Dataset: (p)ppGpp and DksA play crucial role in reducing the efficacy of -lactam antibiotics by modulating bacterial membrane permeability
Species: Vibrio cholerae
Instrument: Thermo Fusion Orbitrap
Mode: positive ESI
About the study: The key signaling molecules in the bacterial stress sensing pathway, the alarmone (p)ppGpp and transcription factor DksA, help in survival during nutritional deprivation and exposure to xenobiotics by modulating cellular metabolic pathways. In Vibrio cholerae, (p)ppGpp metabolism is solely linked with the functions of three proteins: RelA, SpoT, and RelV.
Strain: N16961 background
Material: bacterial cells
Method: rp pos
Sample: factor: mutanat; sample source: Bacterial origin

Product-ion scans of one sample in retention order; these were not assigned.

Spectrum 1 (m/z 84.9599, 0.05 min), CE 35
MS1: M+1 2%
strong (>30%): 55.918 60.503 60.744 68.699

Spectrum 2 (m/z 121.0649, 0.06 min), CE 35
strong (>30%): 56.965 84.960
medium (5-30%): 102.971 121.065
weak (<5%): 50.999 71.080

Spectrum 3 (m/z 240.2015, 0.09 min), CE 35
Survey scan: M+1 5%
strong (>30%): 50.461 52.017 53.232 64.278 73.125 90.768 128.432

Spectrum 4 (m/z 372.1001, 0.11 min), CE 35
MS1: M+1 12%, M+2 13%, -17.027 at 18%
strong (>30%): 73.047 91.058 285.011 286.011 356.072
medium (5-30%): 74.047 74.051 92.057 268.979 269.979

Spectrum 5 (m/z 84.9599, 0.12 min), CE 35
strong (>30%): 51.738 53.011 56.965 60.706 65.580 66.027

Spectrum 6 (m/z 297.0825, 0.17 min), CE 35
strong (>30%): 73.047 91.058 267.000 281.052 283.031
medium (5-30%): 96.963 225.043 229.002 265.021 268.979

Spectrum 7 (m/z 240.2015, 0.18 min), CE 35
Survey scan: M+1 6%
strong (>30%): 58.012 65.885 147.923 187.842 207.875 228.968 240.202

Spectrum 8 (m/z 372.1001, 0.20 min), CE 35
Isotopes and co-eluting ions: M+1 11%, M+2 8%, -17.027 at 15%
strong (>30%): 73.047 91.058 285.011 286.011 356.072
medium (5-30%): 74.047 74.051 92.057 268.979 269.979

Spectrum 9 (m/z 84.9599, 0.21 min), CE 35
strong (>30%): 52.414 57.444 58.152 71.849 72.842 72.853 76.468 81.641

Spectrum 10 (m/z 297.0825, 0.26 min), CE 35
strong (>30%): 73.047 91.058 267.000 281.052 283.031
medium (5-30%): 69.070 110.972 157.869 225.044 280.083

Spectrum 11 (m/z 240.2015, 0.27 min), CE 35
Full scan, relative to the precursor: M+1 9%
strong (>30%): 51.958 67.937 100.899 140.145 181.227

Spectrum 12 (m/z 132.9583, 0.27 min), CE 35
strong (>30%): 73.065
medium (5-30%): 50.560 56.225 60.552 60.683 67.054 92.185 105.070 121.336

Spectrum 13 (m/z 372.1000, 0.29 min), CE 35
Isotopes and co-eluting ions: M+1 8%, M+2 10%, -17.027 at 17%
strong (>30%): 73.047 91.058 285.011 286.011 356.072
medium (5-30%): 74.047 74.051 92.057 268.980 269.979

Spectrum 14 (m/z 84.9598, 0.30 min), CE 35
strong (>30%): 55.883 60.049

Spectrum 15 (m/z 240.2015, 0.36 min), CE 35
strong (>30%): 51.017 73.976 78.919 193.082 240.202

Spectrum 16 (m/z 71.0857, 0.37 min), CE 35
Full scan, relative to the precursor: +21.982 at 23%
strong (>30%): 66.424

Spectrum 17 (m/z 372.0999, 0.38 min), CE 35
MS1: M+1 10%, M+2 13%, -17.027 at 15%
strong (>30%): 73.047 91.058 285.011 286.011 356.072
medium (5-30%): 74.047 92.057 268.980 269.979 355.071

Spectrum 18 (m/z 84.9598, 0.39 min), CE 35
strong (>30%): 55.926 65.953 72.983 76.083

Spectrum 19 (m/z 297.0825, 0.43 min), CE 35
strong (>30%): 73.047 267.000 281.052 283.031
medium (5-30%): 59.034 80.898 91.058 128.931 225.044 265.021

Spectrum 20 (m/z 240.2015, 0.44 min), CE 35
strong (>30%): 50.772 58.097 78.428 93.391 94.388 95.532 96.225 100.840 126.063 162.094

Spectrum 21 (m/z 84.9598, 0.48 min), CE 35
strong (>30%): 55.663 56.260 57.393 63.810 67.055 80.335

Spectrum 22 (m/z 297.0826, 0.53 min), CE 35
strong (>30%): 73.047 91.058 267.000 281.052 283.031
medium (5-30%): 66.012 209.012 225.043 238.145 265.021

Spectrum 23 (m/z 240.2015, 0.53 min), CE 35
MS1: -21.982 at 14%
strong (>30%): 50.302 70.424 84.960 98.970 125.747 159.220 173.549 173.553 198.023

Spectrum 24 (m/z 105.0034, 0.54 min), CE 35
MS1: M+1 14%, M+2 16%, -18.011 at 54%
strong (>30%): 68.983 86.993 105.004
weak (<5%): 79.021

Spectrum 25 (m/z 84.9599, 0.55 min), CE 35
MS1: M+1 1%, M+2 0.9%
strong (>30%): 56.965 84.960
medium (5-30%): 52.703 53.701 57.363 62.344 62.396 62.611 63.214 71.347

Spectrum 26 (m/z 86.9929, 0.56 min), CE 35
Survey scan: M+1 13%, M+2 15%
strong (>30%): 50.022 55.029 63.130 69.070 70.742 79.264

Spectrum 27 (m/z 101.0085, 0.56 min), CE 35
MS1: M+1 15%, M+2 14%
strong (>30%): 54.066 55.054 59.049 66.961 83.086

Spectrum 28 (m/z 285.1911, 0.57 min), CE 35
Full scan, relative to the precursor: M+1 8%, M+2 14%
strong (>30%): 57.070 77.061 80.948 100.952 145.035 185.833

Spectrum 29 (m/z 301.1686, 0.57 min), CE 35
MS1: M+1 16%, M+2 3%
strong (>30%): 72.081 84.960 301.169
medium (5-30%): 80.070 96.922

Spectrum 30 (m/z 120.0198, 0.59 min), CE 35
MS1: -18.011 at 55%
strong (>30%): 56.446 62.921 64.801 89.847 93.475 98.545 103.863 107.794

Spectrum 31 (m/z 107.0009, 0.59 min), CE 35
strong (>30%): 57.584 58.618 67.172 73.079 76.578 80.306 80.393 82.253 98.307 104.968

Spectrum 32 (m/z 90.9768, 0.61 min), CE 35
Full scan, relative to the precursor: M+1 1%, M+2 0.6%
strong (>30%): 62.982
medium (5-30%): 50.055 75.091 83.016 90.977

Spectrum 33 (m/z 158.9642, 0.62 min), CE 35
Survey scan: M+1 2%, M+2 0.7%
strong (>30%): 90.977

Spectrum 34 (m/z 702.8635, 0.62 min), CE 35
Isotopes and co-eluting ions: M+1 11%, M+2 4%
strong (>30%): 90.977 158.965 226.952 362.928
medium (5-30%): 294.940 430.915
weak (<5%): 96.922 98.919 112.896 234.895

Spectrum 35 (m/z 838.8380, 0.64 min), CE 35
strong (>30%): 96.922 112.896 114.894
medium (5-30%): 80.948 98.919 216.923 232.898 256.821 272.797 516.659

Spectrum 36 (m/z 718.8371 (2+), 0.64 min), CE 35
strong (>30%): 96.922 112.896 114.894
medium (5-30%): 80.948 98.919 116.891 173.549 232.897 272.796 398.743

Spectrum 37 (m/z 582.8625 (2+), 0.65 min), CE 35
strong (>30%): 96.922 112.896 114.893
medium (5-30%): 98.919 222.869 244.871 272.795 302.830 388.713 398.742

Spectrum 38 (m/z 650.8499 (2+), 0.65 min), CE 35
strong (>30%): 96.922 112.896 114.894
medium (5-30%): 80.948 98.919 180.904 270.799 302.831 318.805 430.698

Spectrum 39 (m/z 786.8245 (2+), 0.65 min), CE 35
strong (>30%): 80.948 82.945 112.896 114.893 198.863 254.824 256.821 258.819 432.695 434.693

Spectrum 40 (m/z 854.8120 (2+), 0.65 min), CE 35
strong (>30%): 96.922 112.896 114.893
medium (5-30%): 66.415 73.631 186.809 270.314 328.484 514.878 1323.301

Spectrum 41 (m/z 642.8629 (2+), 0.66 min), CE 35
strong (>30%): 96.922 112.896 114.893
medium (5-30%): 80.948 98.919 116.891 173.549 288.770 290.767 408.681

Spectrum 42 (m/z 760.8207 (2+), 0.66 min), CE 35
strong (>30%): 112.896 114.893
medium (5-30%): 51.192 93.566 96.922 139.103 310.558 312.178 354.031 814.963

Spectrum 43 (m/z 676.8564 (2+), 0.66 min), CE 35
strong (>30%): 80.948 96.922 112.896 444.677
medium (5-30%): 114.894 212.840 256.822 270.799 397.109 630.310

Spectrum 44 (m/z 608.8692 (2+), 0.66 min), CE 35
strong (>30%): 80.948 82.945 198.863 254.825 256.822 258.819 374.736
medium (5-30%): 196.866 372.740 432.695

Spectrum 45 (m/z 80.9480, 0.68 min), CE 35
strong (>30%): 53.039 79.055 80.948

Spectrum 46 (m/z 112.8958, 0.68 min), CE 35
strong (>30%): 67.055 95.086

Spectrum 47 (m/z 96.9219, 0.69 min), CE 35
strong (>30%): 50.998 57.929 61.005

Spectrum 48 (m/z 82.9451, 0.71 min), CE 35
strong (>30%): 54.565 66.621 77.745 81.266

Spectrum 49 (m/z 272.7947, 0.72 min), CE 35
strong (>30%): 53.026 53.899 57.070 64.047 66.898 69.103 71.046 75.044 78.995 137.858

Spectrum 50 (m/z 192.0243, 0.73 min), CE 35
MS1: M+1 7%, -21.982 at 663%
strong (>30%): 62.982 122.157 147.003 174.998 192.025

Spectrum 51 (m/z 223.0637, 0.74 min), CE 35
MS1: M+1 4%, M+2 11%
strong (>30%): 112.051
weak (<5%): 95.024

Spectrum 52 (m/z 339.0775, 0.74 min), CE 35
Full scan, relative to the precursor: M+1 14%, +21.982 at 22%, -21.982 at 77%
strong (>30%): 192.025
medium (5-30%): 62.982 174.014 174.999
weak (<5%): 84.045 125.115 126.929 127.982 137.878 263.083

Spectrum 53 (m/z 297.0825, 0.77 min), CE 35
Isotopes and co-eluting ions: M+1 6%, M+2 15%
strong (>30%): 73.047 91.058 267.000 281.052 283.031
medium (5-30%): 85.053 209.012 225.044 239.071 244.914

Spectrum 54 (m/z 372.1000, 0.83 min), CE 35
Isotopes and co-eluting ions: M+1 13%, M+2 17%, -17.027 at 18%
strong (>30%): 73.047 91.058 285.011 286.011 356.072
medium (5-30%): 74.047 92.057 92.061 268.979 269.979

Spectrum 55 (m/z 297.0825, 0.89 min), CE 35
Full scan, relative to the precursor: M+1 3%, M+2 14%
strong (>30%): 73.047 91.058 267.000 281.052 283.031
medium (5-30%): 53.982 124.056 225.043 247.747 288.981

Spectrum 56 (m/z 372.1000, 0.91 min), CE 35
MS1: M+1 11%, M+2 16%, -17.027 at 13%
strong (>30%): 73.047 91.058 285.011 286.011 356.072
medium (5-30%): 74.047 92.057 92.061 268.980 269.979

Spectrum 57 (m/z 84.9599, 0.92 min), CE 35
strong (>30%): 53.590 55.467 56.792 70.174 75.357 82.771

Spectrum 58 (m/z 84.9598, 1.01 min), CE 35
strong (>30%): 51.654 56.828 58.270 64.471 65.014 82.952

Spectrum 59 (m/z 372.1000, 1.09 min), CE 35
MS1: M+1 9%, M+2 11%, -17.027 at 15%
strong (>30%): 73.047 91.058 285.011 286.011 356.072
medium (5-30%): 74.047 74.051 92.057 268.979 269.979

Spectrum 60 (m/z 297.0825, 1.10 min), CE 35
strong (>30%): 73.047 267.000 281.052 283.032
medium (5-30%): 71.020 91.058 145.021 203.776 225.044 265.021
